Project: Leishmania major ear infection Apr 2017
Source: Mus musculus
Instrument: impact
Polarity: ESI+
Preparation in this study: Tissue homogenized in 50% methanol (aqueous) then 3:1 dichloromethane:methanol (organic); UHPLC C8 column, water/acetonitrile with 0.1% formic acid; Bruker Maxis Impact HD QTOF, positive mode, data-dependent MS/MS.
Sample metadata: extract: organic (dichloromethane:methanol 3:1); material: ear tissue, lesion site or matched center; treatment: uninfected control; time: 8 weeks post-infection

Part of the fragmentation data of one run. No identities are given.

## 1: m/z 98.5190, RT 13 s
74.961 / 6
78.006 / 11
79.028 / 10
84.012 / 8
84.035 / 6
85.012 / 10
87.012 / 100
88.011 / 12
90.952 / 9
96.017 / 58

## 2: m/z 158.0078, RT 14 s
79.006 / 10
84.062 / 8
84.088 / 15
90.954 / 14
91.960 / 8
97.014 / 31
102.947 / 7
104.000 / 29
107.000 / 10
108.965 / 7
109.947 / 8
115.982 / 8
124.981 / 35
125.007 / 15
133.985 / 27
134.971 / 8
135.953 / 7
140.151 / 9
142.990 / 100
143.986 / 9
148.978 / 12
155.006 / 6

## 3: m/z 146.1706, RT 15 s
84.052 / 23
84.089 / 100
85.092 / 7
100.031 / 2
104.016 / 2
106.044 / 2
112.119 / 14
120.988 / 2
129.145 / 8
130.052 / 7
130.092 / 3
130.144 / 2
142.988 / 7
146.167 / 3

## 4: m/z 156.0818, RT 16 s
81.052 / 4
82.060 / 12
83.068 / 27
84.062 / 2
84.087 / 5
86.999 / 5
93.053 / 21
95.066 / 4
107.006 / 2
110.077 / 100
111.082 / 7
140.148 / 9
156.081 / 11

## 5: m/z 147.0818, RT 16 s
84.052 / 100
84.088 / 55
85.036 / 3
85.093 / 2
102.065 / 3
112.118 / 2
130.056 / 22
130.095 / 6

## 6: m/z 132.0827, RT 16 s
84.965 / 5
86.077 / 9
86.103 / 8
87.064 / 11
87.086 / 10
90.063 / 98
91.066 / 3
114.073 / 4
115.056 / 3
116.071 / 3
132.082 / 100

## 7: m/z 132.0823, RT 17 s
84.053 / 2
85.055 / 5
86.077 / 4
86.104 / 33
87.063 / 12
87.086 / 6
90.062 / 77
91.063 / 3
102.095 / 5
114.075 / 2
115.056 / 2
132.082 / 100

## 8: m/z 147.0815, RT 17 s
84.051 / 100
84.089 / 34
85.035 / 2
85.054 / 2
102.062 / 4
112.118 / 3
130.055 / 18
130.092 / 3

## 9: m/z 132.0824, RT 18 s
84.968 / 3
85.053 / 3
86.104 / 83
87.063 / 18
87.085 / 3
87.108 / 4
88.029 / 2
88.045 / 3
90.062 / 76
102.099 / 2
105.008 / 2
114.073 / 7
115.060 / 3
132.082 / 100

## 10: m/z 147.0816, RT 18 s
84.052 / 100
84.088 / 33
85.036 / 2
85.054 / 4
85.093 / 2
102.062 / 5
130.055 / 24
130.092 / 4
147.081 / 2

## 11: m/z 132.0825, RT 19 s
84.966 / 7
85.055 / 4
86.068 / 2
86.104 / 91
87.063 / 15
87.086 / 8
87.107 / 5
90.062 / 100
91.066 / 8
114.074 / 5
116.076 / 3
132.082 / 98

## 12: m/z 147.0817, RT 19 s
84.052 / 100
84.088 / 19
85.036 / 3
85.054 / 2
102.062 / 5
130.055 / 18
130.091 / 2
131.059 / 3

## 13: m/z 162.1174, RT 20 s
74.983 / 3
84.051 / 25
84.967 / 8
85.036 / 43
95.013 / 3
101.066 / 2
101.957 / 2
102.098 / 30
102.975 / 5
103.047 / 23
103.103 / 2
113.028 / 4
116.023 / 2
124.024 / 3
130.052 / 3
133.041 / 2
134.950 / 3
145.000 / 2
146.100 / 2
150.984 / 2
156.989 / 3
162.117 / 100

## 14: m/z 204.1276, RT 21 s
76.047 / 5
84.053 / 15
84.086 / 8
84.967 / 14
85.036 / 100
88.088 / 7
90.950 / 4
102.976 / 7
122.976 / 4
128.019 / 5
128.963 / 4
133.017 / 8
134.103 / 4
144.111 / 8
148.066 / 5
151.048 / 4
164.982 / 4
170.978 / 5
173.010 / 4
176.034 / 4
199.994 / 5
204.132 / 19

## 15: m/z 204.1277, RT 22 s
76.049 / 11
84.052 / 24
84.088 / 20
85.036 / 100
103.064 / 6
106.958 / 4
110.020 / 4
112.044 / 5
118.092 / 4
127.981 / 4
128.958 / 4
130.059 / 5
144.109 / 8
145.056 / 7
156.950 / 4
158.016 / 4
158.988 / 4
160.989 / 7
172.956 / 5
176.983 / 6
194.994 / 6
204.127 / 15

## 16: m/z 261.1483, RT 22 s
84.053 / 94
84.088 / 40
84.965 / 55
85.037 / 12
85.053 / 12
86.105 / 100
87.061 / 16
90.060 / 14
119.008 / 18
125.008 / 13
130.054 / 12
132.108 / 32
140.008 / 26
147.002 / 19
158.019 / 37
162.034 / 12
174.993 / 12
176.032 / 30
186.010 / 25
215.142 / 15
215.983 / 13
232.019 / 16

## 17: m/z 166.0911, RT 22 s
79.062 / 7
84.967 / 11
91.062 / 5
93.078 / 7
95.056 / 4
102.976 / 2
103.061 / 44
104.064 / 3
105.051 / 5
107.055 / 4
119.078 / 2
120.087 / 100
121.090 / 8

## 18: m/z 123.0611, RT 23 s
78.028 / 5
78.042 / 18
80.057 / 100
82.060 / 4
93.060 / 4
94.055 / 3
96.051 / 13
97.015 / 4
97.056 / 4
98.998 / 3
102.978 / 3
105.010 / 4
123.061 / 78

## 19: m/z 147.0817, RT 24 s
84.052 / 100
84.089 / 27
84.966 / 13
85.034 / 3
85.056 / 3
87.054 / 2
107.033 / 2
107.958 / 2
112.045 / 3
125.011 / 3
125.975 / 2
128.022 / 2
130.057 / 14
142.990 / 2

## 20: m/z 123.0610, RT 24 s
78.042 / 21
79.049 / 6
80.057 / 36
81.058 / 1
95.057 / 11
96.051 / 16
96.089 / 3
99.001 / 2
104.000 / 10
107.056 / 2
109.046 / 3
123.061 / 100

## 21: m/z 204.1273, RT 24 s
84.053 / 31
84.089 / 12
84.967 / 34
85.034 / 100
91.962 / 9
110.076 / 10
119.957 / 14
120.959 / 13
121.995 / 10
122.974 / 14
125.994 / 13
130.053 / 10
142.020 / 8
158.015 / 22
158.995 / 11
160.991 / 17
170.973 / 9
172.963 / 11
174.990 / 18
176.026 / 14
182.986 / 9
204.128 / 28

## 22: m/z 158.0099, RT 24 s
79.006 / 38
82.972 / 11
84.052 / 11
84.965 / 62
88.999 / 24
94.054 / 12
97.013 / 18
104.002 / 54
106.996 / 19
109.040 / 14
111.058 / 12
112.017 / 11
115.977 / 12
124.981 / 13
125.009 / 12
131.025 / 23
133.985 / 64
136.959 / 14
142.989 / 100
143.986 / 12
147.000 / 15
147.118 / 12

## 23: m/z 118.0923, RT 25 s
76.937 / 7
77.044 / 4
78.992 / 4
81.029 / 2
84.966 / 40
88.996 / 4
91.061 / 12
97.003 / 8
97.036 / 4
102.098 / 3
102.961 / 3
102.977 / 7
103.060 / 27
104.004 / 8
105.040 / 5
108.964 / 3
109.038 / 3
118.093 / 100

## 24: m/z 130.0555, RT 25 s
84.052 / 100
84.088 / 4
84.967 / 7
85.056 / 3
86.104 / 14
88.961 / 3
90.062 / 5
104.003 / 3
130.055 / 12

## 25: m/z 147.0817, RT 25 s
78.975 / 3
83.015 / 4
84.052 / 100
84.087 / 24
84.952 / 3
84.967 / 5
85.052 / 3
85.093 / 4
87.050 / 4
91.064 / 3
96.087 / 5
102.977 / 6
107.034 / 3
108.068 / 5
120.088 / 4
130.055 / 20
130.092 / 3
131.059 / 3
132.028 / 3
133.040 / 3
133.988 / 4
142.989 / 8

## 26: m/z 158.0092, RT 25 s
74.939 / 10
79.005 / 10
83.057 / 8
84.049 / 10
84.966 / 31
96.931 / 5
97.013 / 34
100.031 / 6
104.003 / 19
106.998 / 10
110.076 / 6
113.971 / 5
124.978 / 11
125.009 / 9
133.985 / 47
134.951 / 9
136.935 / 6
140.008 / 7
140.055 / 5
142.068 / 5
142.990 / 100
143.987 / 21

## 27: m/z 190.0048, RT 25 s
84.052 / 100
84.965 / 95
86.105 / 31
102.977 / 16
108.924 / 14
120.988 / 23
125.012 / 16
126.976 / 14
130.057 / 19
131.060 / 12
140.005 / 19
144.966 / 16
147.120 / 14
150.098 / 16
154.966 / 14
158.018 / 21
158.982 / 51
160.992 / 12
163.038 / 15
174.981 / 22
176.030 / 32
176.986 / 15

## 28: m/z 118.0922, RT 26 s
77.045 / 3
84.968 / 18
85.992 / 6
86.998 / 4
93.076 / 5
94.995 / 5
95.055 / 6
97.005 / 5
100.951 / 4
102.976 / 2
103.061 / 6
104.002 / 30
105.010 / 5
105.923 / 3
118.092 / 100

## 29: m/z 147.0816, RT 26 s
78.993 / 3
84.051 / 100
84.088 / 22
84.968 / 13
85.037 / 4
86.971 / 4
87.982 / 3
91.061 / 6
92.069 / 3
101.027 / 3
102.978 / 4
103.017 / 6
109.019 / 4
110.981 / 3
111.029 / 5
116.989 / 4
118.038 / 5
119.055 / 6
125.010 / 4
130.056 / 19
140.005 / 7
143.984 / 3

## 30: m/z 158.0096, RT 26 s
79.007 / 55
84.050 / 15
84.965 / 44
90.954 / 11
97.017 / 32
97.978 / 13
102.975 / 12
104.002 / 18
115.976 / 11
116.017 / 10
116.985 / 10
123.007 / 10
125.008 / 15
128.946 / 12
131.980 / 15
133.982 / 69
134.949 / 33
142.988 / 100
143.988 / 45
144.988 / 14
151.983 / 11
152.960 / 9

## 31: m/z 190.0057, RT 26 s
74.984 / 15
77.009 / 9
79.007 / 35
84.051 / 72
84.966 / 100
86.103 / 14
97.014 / 17
98.980 / 13
102.976 / 47
111.027 / 20
120.026 / 12
124.973 / 13
130.057 / 18
140.967 / 22
143.998 / 12
156.978 / 12
158.985 / 24
163.974 / 13
165.985 / 11
170.969 / 17
174.982 / 60
181.984 / 11

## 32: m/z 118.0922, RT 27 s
84.965 / 11
85.995 / 4
91.061 / 7
94.996 / 5
95.081 / 2
96.999 / 14
102.978 / 5
103.061 / 14
104.004 / 48
105.892 / 3
110.974 / 6
113.007 / 15
118.093 / 100

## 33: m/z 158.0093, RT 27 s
76.936 / 7
79.004 / 33
79.033 / 7
84.051 / 8
84.967 / 29
94.998 / 14
97.014 / 27
102.976 / 8
106.997 / 17
115.975 / 22
116.973 / 8
118.952 / 10
124.978 / 8
125.009 / 11
128.997 / 11
129.991 / 7
133.985 / 86
134.970 / 6
134.991 / 13
142.989 / 100
143.988 / 25
144.043 / 6

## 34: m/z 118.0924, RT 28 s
77.045 / 6
84.050 / 5
84.966 / 11
90.050 / 5
90.954 / 3
91.061 / 17
93.077 / 9
94.029 / 5
94.997 / 31
95.056 / 17
97.002 / 24
101.023 / 3
102.061 / 5
102.974 / 3
103.062 / 47
103.943 / 3
103.970 / 4
104.003 / 100
104.048 / 6
105.002 / 20
105.049 / 12
118.091 / 65

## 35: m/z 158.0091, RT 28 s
79.004 / 14
84.054 / 4
84.966 / 21
95.003 / 4
95.047 / 6
97.016 / 19
97.973 / 10
97.999 / 4
101.001 / 4
104.005 / 27
106.998 / 20
113.969 / 4
115.974 / 4
124.982 / 8
125.008 / 8
125.980 / 5
128.991 / 8
133.985 / 36
134.952 / 7
142.990 / 100
151.992 / 4
152.958 / 11

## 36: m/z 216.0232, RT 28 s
84.051 / 21
84.967 / 100
86.963 / 11
97.047 / 11
100.997 / 24
102.980 / 36
106.990 / 14
120.987 / 16
124.034 / 12
140.008 / 42
140.980 / 13
149.917 / 12
150.972 / 12
152.920 / 11
154.950 / 15
162.046 / 25
168.974 / 25
172.041 / 13
184.975 / 36
187.134 / 14
188.955 / 13
200.951 / 14

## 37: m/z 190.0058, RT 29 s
84.051 / 68
84.967 / 100
97.009 / 11
102.977 / 27
110.022 / 9
111.027 / 9
125.008 / 9
130.058 / 16
134.951 / 14
140.008 / 9
140.975 / 19
152.953 / 17
156.978 / 8
158.010 / 12
158.980 / 40
160.985 / 11
165.010 / 10
170.969 / 15
174.980 / 29
176.027 / 17
176.984 / 13
179.980 / 7

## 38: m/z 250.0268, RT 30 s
84.048 / 10
86.106 / 9
99.052 / 11
102.977 / 15
121.996 / 12
132.964 / 10
140.005 / 53
146.033 / 10
165.988 / 10
176.024 / 21
179.028 / 9
181.105 / 9
185.935 / 9
186.013 / 19
186.119 / 10
188.978 / 14
206.007 / 9
218.961 / 23
222.025 / 12
230.936 / 10
234.955 / 100
236.970 / 19

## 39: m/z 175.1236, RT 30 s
79.005 / 14
84.052 / 64
84.967 / 44
86.968 / 14
88.958 / 17
97.004 / 13
97.978 / 20
102.978 / 17
105.007 / 20
113.029 / 14
116.935 / 20
121.031 / 21
125.009 / 22
130.102 / 23
131.021 / 13
134.950 / 43
142.987 / 30
152.959 / 20
154.956 / 24
156.968 / 22
170.967 / 20
175.124 / 100

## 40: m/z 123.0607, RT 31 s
77.048 / 3
78.044 / 7
79.004 / 7
80.057 / 68
81.059 / 2
84.965 / 5
87.000 / 4
95.056 / 10
96.051 / 5
96.999 / 5
97.013 / 6
98.964 / 4
100.016 / 4
100.998 / 3
104.006 / 9
105.050 / 3
105.075 / 7
106.035 / 7
106.048 / 6
111.026 / 4
115.985 / 3
123.062 / 100

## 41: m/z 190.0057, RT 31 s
79.003 / 31
84.052 / 66
84.092 / 16
84.966 / 100
85.055 / 10
107.003 / 23
116.965 / 10
122.960 / 14
125.003 / 16
130.060 / 10
132.985 / 11
140.009 / 24
152.959 / 32
156.965 / 13
158.018 / 20
158.987 / 41
170.966 / 11
172.988 / 19
174.980 / 32
176.036 / 16
176.983 / 15
186.004 / 14

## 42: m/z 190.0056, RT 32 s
84.052 / 36
84.966 / 100
97.016 / 14
102.976 / 22
115.107 / 10
116.937 / 9
125.003 / 13
130.053 / 21
134.945 / 9
139.017 / 10
140.006 / 15
140.944 / 9
140.973 / 23
152.957 / 26
153.051 / 10
156.968 / 18
157.975 / 9
158.015 / 28
158.985 / 40
174.978 / 58
176.025 / 18
179.973 / 16

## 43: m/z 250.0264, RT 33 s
84.967 / 29
98.968 / 10
102.980 / 16
129.998 / 10
140.002 / 11
158.020 / 32
167.063 / 9
173.992 / 11
184.974 / 11
188.974 / 10
190.928 / 12
190.972 / 11
191.953 / 16
194.922 / 12
194.974 / 13
216.939 / 21
218.957 / 15
221.941 / 14
226.989 / 10
234.957 / 100
235.959 / 12
236.932 / 10

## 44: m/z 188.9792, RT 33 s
81.011 / 13
84.052 / 38
84.967 / 100
107.001 / 19
111.029 / 10
113.117 / 12
114.025 / 12
116.978 / 15
125.008 / 18
130.055 / 21
132.107 / 11
134.927 / 11
138.011 / 11
140.969 / 10
152.957 / 15
157.007 / 10
158.983 / 30
168.932 / 11
170.070 / 11
174.979 / 32
176.989 / 17
188.976 / 20

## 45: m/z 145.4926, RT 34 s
78.991 / 4
81.076 / 4
84.051 / 42
84.967 / 8
85.094 / 6
90.023 / 6
93.964 / 5
94.038 / 5
94.999 / 5
98.001 / 4
100.035 / 4
104.002 / 6
106.971 / 7
109.035 / 9
110.972 / 5
112.022 / 4
124.982 / 8
130.989 / 4
133.057 / 5
133.985 / 57
142.990 / 100
143.989 / 4

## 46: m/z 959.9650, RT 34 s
159.037 / 13
187.940 / 11
207.040 / 12
229.934 / 16
247.932 / 13
321.927 / 17
332.983 / 17
341.932 / 15
361.916 / 11
512.120 / 12
580.499 / 13
589.307 / 15
609.110 / 14
610.420 / 11
653.800 / 12
663.487 / 12
676.899 / 11
677.977 / 22
726.657 / 17
772.853 / 11
922.017 / 35
959.964 / 100

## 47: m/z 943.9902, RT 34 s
172.038 / 7
175.041 / 7
329.945 / 9
473.074 / 13
525.864 / 9
556.799 / 9
581.835 / 8
593.533 / 12
617.335 / 7
633.035 / 14
641.246 / 14
649.701 / 9
660.465 / 8
670.439 / 13
671.373 / 12
689.253 / 9
694.553 / 9
703.747 / 8
745.359 / 8
753.883 / 11
872.107 / 8
943.998 / 100

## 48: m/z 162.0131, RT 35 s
78.988 / 11
84.053 / 35
84.966 / 28
93.018 / 10
97.002 / 24
97.016 / 13
98.954 / 10
101.000 / 11
102.979 / 9
103.991 / 12
107.981 / 9
108.004 / 11
109.969 / 9
115.011 / 12
115.973 / 9
133.984 / 25
134.943 / 9
136.954 / 17
142.938 / 9
142.989 / 100
145.996 / 18
152.960 / 16

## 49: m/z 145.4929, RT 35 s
84.052 / 57
84.968 / 17
86.961 / 6
88.958 / 6
91.058 / 4
92.991 / 5
94.994 / 6
98.961 / 4
102.977 / 5
104.002 / 5
109.032 / 4
116.939 / 6
120.987 / 4
123.022 / 4
124.984 / 9
133.959 / 5
133.987 / 36
134.110 / 6
134.135 / 6
134.949 / 5
142.990 / 100
143.986 / 6

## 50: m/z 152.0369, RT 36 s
82.047 / 62
84.053 / 36
86.999 / 47
88.003 / 40
95.023 / 27
95.075 / 39
98.068 / 31
99.011 / 29
100.031 / 64
102.078 / 46
105.009 / 33
110.042 / 81
115.976 / 34
116.925 / 91
117.939 / 31
123.014 / 43
128.020 / 33
128.990 / 63
133.990 / 33
134.950 / 100
142.994 / 46
146.036 / 99

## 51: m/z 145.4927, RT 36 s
74.985 / 6
84.054 / 25
84.968 / 6
97.004 / 5
98.027 / 9
100.033 / 6
102.977 / 8
104.001 / 11
106.020 / 6
109.033 / 7
115.976 / 6
118.037 / 5
118.071 / 10
121.021 / 6
124.982 / 15
131.038 / 6
133.984 / 55
134.080 / 7
134.095 / 6
134.955 / 7
142.991 / 100
143.990 / 5

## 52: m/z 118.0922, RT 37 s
76.936 / 8
78.992 / 8
88.028 / 5
91.062 / 5
94.998 / 11
96.999 / 11
103.061 / 4
103.960 / 5
104.002 / 100
105.002 / 5
105.999 / 22
118.093 / 49

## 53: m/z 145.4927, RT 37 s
84.054 / 19
84.968 / 35
85.052 / 6
86.963 / 4
91.061 / 5
97.001 / 17
97.971 / 5
98.991 / 5
102.972 / 6
103.057 / 8
104.004 / 7
109.082 / 6
113.973 / 6
115.974 / 11
124.983 / 10
132.965 / 6
133.985 / 60
134.146 / 4
140.005 / 6
142.947 / 5
142.989 / 100
143.989 / 6

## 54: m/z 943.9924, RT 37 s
159.033 / 16
290.094 / 8
487.854 / 10
557.277 / 11
559.147 / 10
577.337 / 15
619.220 / 8
621.467 / 18
632.567 / 9
645.703 / 13
649.163 / 11
651.701 / 11
684.928 / 10
688.691 / 11
692.894 / 10
723.527 / 11
752.213 / 11
807.017 / 11
813.263 / 10
868.231 / 9
876.181 / 9
943.995 / 100

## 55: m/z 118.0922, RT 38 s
85.991 / 4
90.957 / 4
94.997 / 13
95.058 / 3
96.994 / 5
103.061 / 22
104.003 / 100
105.048 / 4
112.993 / 6
118.093 / 31

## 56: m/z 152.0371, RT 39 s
78.988 / 29
81.017 / 29
84.052 / 86
86.999 / 44
92.049 / 37
93.078 / 38
95.094 / 28
96.991 / 31
97.011 / 71
97.997 / 30
105.005 / 58
107.996 / 33
116.941 / 100
122.985 / 28
123.023 / 33
133.013 / 28
134.946 / 93
135.034 / 27
135.060 / 27
136.046 / 28
142.984 / 68
147.036 / 33

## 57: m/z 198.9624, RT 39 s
74.932 / 11
81.076 / 18
84.051 / 31
84.967 / 39
88.006 / 13
90.955 / 20
102.973 / 19
103.063 / 13
132.031 / 13
134.947 / 11
140.011 / 15
140.961 / 18
156.968 / 38
158.999 / 11
170.972 / 63
172.959 / 21
174.901 / 14
174.986 / 100
176.986 / 16
192.969 / 13
192.995 / 12
196.804 / 13

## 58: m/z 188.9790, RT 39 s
84.967 / 100
87.109 / 13
102.976 / 13
115.062 / 17
116.934 / 12
116.978 / 21
118.072 / 24
118.929 / 15
121.970 / 12
122.968 / 15
125.006 / 15
127.975 / 12
130.066 / 15
141.965 / 16
148.980 / 19
156.981 / 20
157.951 / 15
158.985 / 28
159.977 / 20
167.028 / 14
174.978 / 69
175.988 / 17

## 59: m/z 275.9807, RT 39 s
84.053 / 10
84.966 / 31
98.983 / 14
102.977 / 10
117.063 / 9
148.946 / 9
152.958 / 11
158.016 / 14
170.965 / 16
174.994 / 9
205.952 / 11
209.959 / 9
213.919 / 10
216.949 / 24
234.914 / 17
234.954 / 100
235.956 / 20
236.953 / 15
244.938 / 10
248.942 / 13
252.932 / 13
252.961 / 26

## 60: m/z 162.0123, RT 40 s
84.051 / 16
84.966 / 32
88.959 / 8
94.995 / 9
97.014 / 9
104.003 / 42
104.998 / 18
114.972 / 8
115.012 / 8
115.978 / 9
116.976 / 11
117.942 / 11
118.070 / 9
122.024 / 9
133.012 / 11
133.985 / 81
134.946 / 12
136.953 / 20
142.990 / 100
143.157 / 11
151.992 / 9
152.956 / 8
